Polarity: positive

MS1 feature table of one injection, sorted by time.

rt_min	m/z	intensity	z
16.02	708.527	1.5e1	-
16.02	458.471	1.0e1	-
16.02	745.716	9.5e0	-
16.02	523.487	3.3e1	-
16.02	494.470	3.0e1	-
16.02	556.581	2.6e1	-
16.02	102.129	1.8e1	-
16.02	442.438	1.1e1	-
16.03	593.575	5.2e1	-
16.03	666.667	4.5e1	-
16.03	631.595	4.4e1	-
16.03	642.574	4.1e1	-
16.03	584.587	4.0e1	-
16.03	643.576	3.2e1	-
16.03	689.649	2.8e1	-
16.03	507.463	1.9e1	-
16.04	630.590	5.4e1	-
16.04	577.550	4.9e1	-
16.04	496.477	3.9e1	-
16.04	512.515	3.7e1	-
16.04	928.225	1.4e1	-
16.05	610.618	5.7e1	-
16.05	243.880	4.5e1	-
16.05	510.493	4.5e1	-
16.05	141.980	4.1e1	-
16.05	186.983	2.4e1	-
16.05	727.670	1.6e1	-
16.06	619.584	6.1e1	-
16.06	678.668	5.2e1	-
16.06	526.522	4.4e1	-
16.06	661.632	3.6e1	-
16.06	601.530	3.6e1	-
16.06	718.700	2.6e1	-
16.06	511.506	1.9e1	-
16.06	170.098	1.5e1	-
16.06	695.717	1.3e1	-
16.07	658.622	3.9e1	-
16.07	625.632	3.7e1	-
16.07	597.601	3.0e1	-
16.07	523.500	2.8e1	-
16.07	284.912	2.3e1	-
16.07	640.671	2.0e1	-
16.07	557.474	1.7e1	-
16.07	678.691	3.7e1	-
16.07	140.996	3.7e1	-
16.07	556.563	3.2e1	-
16.07	547.498	3.0e1	-
16.07	570.585	2.4e1	-
16.08	605.585	5.4e1	-
16.08	692.697	4.0e1	-
16.08	686.632	3.6e1	-
16.08	643.588	2.4e1	-
16.08	627.548	2.3e1	-
16.09	662.645	6.2e1	-
16.09	596.605	5.8e1	-
16.09	574.523	5.1e1	-
16.09	605.577	4.7e1	-
16.09	603.554	4.1e1	-
16.09	690.683	3.8e1	-
16.09	399.312	2.4e1	-
16.09	528.547	2.3e1	-
16.09	223.992	2.1e1	-
16.09	653.685	2.0e1	-
16.10	621.604	5.9e1	-
16.10	591.564	4.7e1	-
16.10	635.615	4.3e1	-
16.10	537.516	4.1e1	-
16.10	313.239	2.5e1	-
16.10	484.487	2.5e1	-
16.10	530.472	2.3e1	-
16.10	443.333	2.1e1	-
16.10	407.327	2.0e1	-
16.10	355.269	1.5e1	-
16.10	505.428	1.4e1	-
16.11	610.608	6.3e1	1
16.11	401.294	3.7e1	-
16.11	651.634	2.8e1	-
16.11	542.469	1.3e1	-
16.12	660.634	5.3e1	-
16.12	508.480	3.9e1	-
16.12	569.577	3.7e1	-
16.12	575.529	3.5e1	-
16.12	718.688	3.1e1	-
16.12	145.956	2.9e1	-
16.12	643.601	2.8e1	-
16.13	538.523	6.1e1	-
16.13	676.666	5.4e1	-
16.13	551.526	4.8e1	-
16.13	574.532	4.2e1	-
16.13	482.469	3.2e1	-
16.13	584.492	2.8e1	-
16.13	543.455	1.8e1	-
16.13	577.383	1.6e1	-
16.13	607.588	5.9e1	-
16.13	494.467	3.2e1	-
16.13	716.687	2.7e1	-
16.13	490.420	1.5e1	-
16.13	454.373	1.4e1	-
16.14	658.610	5.2e1	-
16.14	666.679	5.0e1	-
16.14	680.662	4.6e1	-
16.14	546.499	4.2e1	-
16.14	111.519	3.3e1	-
16.14	629.569	2.9e1	-
16.14	573.511	2.8e1	-
16.14	506.467	2.6e1	-
16.14	730.689	2.5e1	-
16.15	616.574	6.5e1	-
16.15	560.511	4.7e1	-
16.15	555.559	3.9e1	-
16.15	243.885	3.7e1	-
16.15	512.508	3.5e1	-
16.15	525.514	3.4e1	-
16.15	384.345	2.6e1	-
16.15	186.982	2.0e1	-
16.15	737.701	2.0e1	-
16.15	504.449	1.9e1	-
16.16	602.558	6.1e1	-
16.16	522.499	5.0e1	-
16.16	705.673	2.9e1	-
16.16	726.668	2.2e1	-
16.16	750.518	1.2e1	-
16.17	548.511	5.9e1	-
16.17	676.658	5.5e1	-
16.17	651.659	4.1e1	-
16.17	656.592	3.7e1	-
16.17	587.519	3.2e1	-
16.17	399.312	2.4e1	-
16.17	223.988	2.3e1	-
16.17	112.516	2.1e1	-
16.18	562.520	6.2e1	-
16.18	595.583	5.0e1	-
16.18	623.604	4.6e1	-
16.18	665.658	3.7e1	-
16.18	672.644	3.7e1	-
16.18	583.596	3.5e1	-
16.18	496.486	3.4e1	-
16.18	424.363	2.5e1	-
16.18	927.227	2.3e1	-
16.18	505.436	2.0e1	-
16.18	596.593	6.2e1	-
16.18	591.557	5.1e1	-
16.18	670.615	3.7e1	-
16.18	549.503	3.6e1	-
16.18	572.504	3.2e1	-
16.18	498.494	3.0e1	-
16.18	401.287	2.8e1	-
16.18	468.391	1.3e1	-
16.19	536.509	5.6e1	-
16.19	619.582	4.9e1	-
16.19	674.651	4.6e1	-
16.19	663.658	3.6e1	-
16.19	523.494	3.3e1	-
16.19	657.608	2.9e1	-
16.19	558.497	2.7e1	-
16.19	492.452	2.2e1	-
16.20	565.548	5.0e1	-
16.20	633.587	4.8e1	-
16.20	508.484	4.1e1	-
16.20	549.516	3.6e1	-
16.20	546.490	2.9e1	-
16.20	684.610	2.7e1	-
16.20	711.634	2.0e1	-
16.20	486.493	1.4e1	-
16.21	610.615	6.5e1	1
16.21	658.612	5.3e1	-
16.21	575.510	4.8e1	-
16.21	718.698	4.1e1	-
16.21	146.983	3.7e1	-
16.21	677.654	3.5e1	-
16.21	380.338	2.3e1	-
16.21	434.338	1.9e1	-
16.21	186.979	1.9e1	-
16.21	928.234	1.5e1	-
16.21	438.392	1.4e1	-
16.22	617.566	4.2e1	-
16.22	542.554	3.0e1	-
16.22	422.356	1.9e1	-
16.22	751.503	1.6e1	-
16.23	621.606	5.3e1	-
16.23	627.546	2.9e1	-
16.23	182.959	2.2e1	-
16.23	507.469	1.9e1	-
16.24	630.592	5.7e1	-
16.24	610.607	5.6e1	-
16.24	526.527	4.6e1	-
16.24	496.470	3.6e1	-
16.24	643.572	3.5e1	-
16.24	521.474	3.1e1	-
16.24	528.544	2.5e1	-
16.24	511.502	2.2e1	-
16.24	544.477	2.1e1	-
16.24	635.613	5.4e1	-
16.24	658.612	5.3e1	-
16.24	245.882	1.5e1	-
16.24	530.447	1.4e1	-
16.25	588.544	5.7e1	-
16.25	551.535	5.4e1	-
16.25	534.493	4.6e1	-
16.25	656.601	4.4e1	-
16.25	139.987	4.3e1	-
16.25	535.498	3.4e1	-
16.25	482.457	3.0e1	-
16.25	484.472	2.4e1	-
16.25	715.680	2.0e1	-
16.25	273.168	1.9e1	-
16.25	407.337	1.8e1	-
16.26	614.542	4.5e1	-
16.26	615.558	3.9e1	-
16.26	704.700	3.1e1	-
16.26	103.958	2.4e1	-
16.26	528.403	1.7e1	-
16.26	102.090	1.6e1	-
16.26	495.329	1.4e1	-
16.27	563.522	4.2e1	-
16.27	537.506	3.8e1	-
16.27	520.482	3.7e1	-
16.27	547.500	3.4e1	-
16.27	493.455	1.9e1	-
16.27	633.144	1.7e1	-
16.27	457.339	1.3e1	-
16.27	350.313	1.1e1	-
16.28	607.584	6.3e1	-
16.28	588.533	5.7e1	-
16.28	633.602	5.4e1	-
16.28	553.544	4.6e1	-
16.28	652.661	4.3e1	-
16.28	672.633	3.9e1	-
16.28	661.635	3.4e1	-
16.28	284.903	2.1e1	-
16.28	497.472	1.6e1	-
16.28	716.200	1.4e1	-
16.29	554.555	6.1e1	-
16.29	406.328	5.3e1	-
16.29	510.503	4.7e1	-
16.29	583.586	3.5e1	-
16.29	639.635	3.1e1	-
16.29	507.460	2.9e1	-
16.29	528.529	2.9e1	-
16.29	681.688	2.5e1	-
16.29	380.341	1.6e1	-
16.29	101.506	1.1e1	-
16.29	540.540	6.4e1	-
16.29	664.657	5.7e1	-
16.29	645.589	4.8e1	-
16.29	570.590	3.1e1	-
16.29	103.954	3.1e1	-
16.29	679.601	2.1e1	-
16.29	149.023	1.4e1	-
16.30	623.620	4.8e1	-
16.30	684.635	4.2e1	-
16.30	714.654	3.1e1	-
16.30	517.436	1.9e1	-
16.30	513.521	1.8e1	-
16.30	529.542	1.1e1	-
16.31	577.538	5.8e1	-
16.31	524.513	5.5e1	-
16.31	647.610	5.3e1	-
16.31	659.605	5.0e1	-
16.31	642.598	4.6e1	-
16.31	546.490	3.3e1	-
16.31	508.477	3.2e1	-
16.31	531.458	2.0e1	-
16.31	531.379	1.2e1	-
16.32	678.675	5.5e1	-
16.32	577.543	4.9e1	-
16.32	674.633	4.8e1	-
16.32	559.492	2.6e1	-
16.32	504.441	2.1e1	-
16.33	579.559	6.2e1	-
16.33	692.684	4.4e1	-
16.33	600.538	4.3e1	-
16.33	706.689	3.9e1	-
16.33	105.956	1.7e1	-
16.33	467.412	1.2e1	-
16.34	630.580	6.1e1	-
16.34	591.554	5.3e1	-
16.34	595.593	4.6e1	-
16.34	615.548	4.1e1	-
16.34	498.497	3.5e1	-
16.34	399.315	3.2e1	-
16.34	573.491	2.9e1	-
16.34	732.714	2.3e1	-
16.34	384.351	1.9e1	-
16.34	186.982	1.4e1	-
16.35	574.526	5.5e1	-
16.35	628.560	5.0e1	-
16.35	631.590	4.5e1	-
16.35	601.530	3.8e1	-
16.35	223.989	2.0e1	-
16.35	751.508	1.7e1	-
16.35	635.430	1.3e1	-
16.35	593.563	6.4e1	-
16.35	560.503	4.2e1	-
16.35	685.432	1.5e1	-
16.36	554.548	5.6e1	-
16.36	602.552	5.2e1	-
16.36	690.672	4.7e1	-
16.36	537.516	3.9e1	-
16.36	385.295	2.6e1	-
16.36	708.500	1.7e1	-
16.37	593.571	5.6e1	-
16.37	609.594	5.2e1	-
16.37	623.609	5.1e1	-
16.37	519.462	2.2e1	-
16.37	512.409	1.6e1	-
16.37	715.193	1.6e1	-
16.37	733.572	1.6e1	-
16.37	575.393	1.3e1	-
16.37	102.093	1.3e1	-
16.37	876.647	1.2e1	-
16.38	621.598	5.7e1	-
16.38	660.628	5.6e1	-
16.38	676.664	4.9e1	-
16.38	657.595	3.6e1	-
16.38	601.543	3.4e1	-
16.38	687.639	2.7e1	-
16.38	543.451	1.5e1	-
16.38	186.986	1.4e1	-
16.39	510.490	4.6e1	-
16.39	685.627	2.9e1	-
16.39	523.482	2.8e1	-
16.39	429.306	2.6e1	-
16.39	217.104	2.5e1	-
16.39	273.166	1.9e1	-
16.39	726.683	1.6e1	-
16.39	786.624	1.1e1	-
16.40	678.661	6.4e1	-
16.40	547.507	2.5e1	-
16.40	527.525	1.9e1	-
16.40	637.631	4.9e1	-
16.40	577.527	4.2e1	-
16.40	512.507	4.2e1	-
16.40	535.485	2.7e1	-
16.40	399.308	2.5e1	-
16.40	927.234	2.1e1	-
16.40	481.456	1.3e1	-
16.41	672.622	5.1e1	-
16.41	655.569	3.2e1	-
16.41	832.635	2.4e1	-
16.41	474.384	1.4e1	-
16.41	478.431	1.4e1	-
16.42	250.175	1.5e1	-
16.42	105.952	1.4e1	-
16.42	491.438	1.2e1	-
16.42	261.129	1.1e1	-
16.43	614.542	5.3e1	-
16.43	700.656	4.5e1	-
16.43	496.475	3.3e1	-
16.43	143.960	2.9e1	-
16.43	116.105	1.0e1	-
16.44	605.566	5.9e1	-
16.44	607.586	5.7e1	-
16.44	631.582	4.2e1	-
16.44	700.672	3.6e1	-
16.44	539.517	3.2e1	-
16.44	313.237	3.1e1	-
16.44	521.472	2.9e1	-
16.44	145.955	1.8e1	-
16.44	170.095	1.5e1	-
16.45	581.569	5.5e1	-
16.45	644.601	5.1e1	-
16.45	651.638	3.8e1	-
16.45	718.670	3.5e1	-
16.45	573.500	3.4e1	-
16.45	483.454	1.4e1	-
16.46	638.639	5.4e1	-
16.46	406.330	4.7e1	-
16.46	672.610	4.7e1	-
16.46	603.550	4.6e1	-
16.46	677.655	3.2e1	-
16.46	738.687	2.8e1	-
16.46	506.451	2.7e1	-
16.46	595.589	5.5e1	-
16.46	642.580	4.6e1	-
16.46	565.530	3.8e1	-
16.46	670.610	3.6e1	-
16.46	357.261	3.5e1	-
16.46	657.588	3.4e1	-
16.46	464.409	1.3e1	-
16.46	453.395	1.1e1	-
16.47	591.557	4.8e1	-
16.47	563.511	4.8e1	-
16.47	182.192	3.9e1	-
16.47	707.665	2.9e1	-
16.47	613.539	2.9e1	-
16.47	790.588	1.9e1	-
16.47	583.481	1.8e1	-
16.48	660.623	6.0e1	-
16.48	567.554	4.7e1	-
16.48	617.559	4.2e1	-
16.48	546.490	3.4e1	-
16.48	597.617	3.0e1	-
16.49	609.607	5.4e1	-
16.49	661.629	4.5e1	-
16.49	445.319	3.4e1	-
16.49	508.475	3.3e1	-
16.49	625.637	3.0e1	-
16.49	750.530	2.5e1	-
16.49	136.018	1.8e1	-
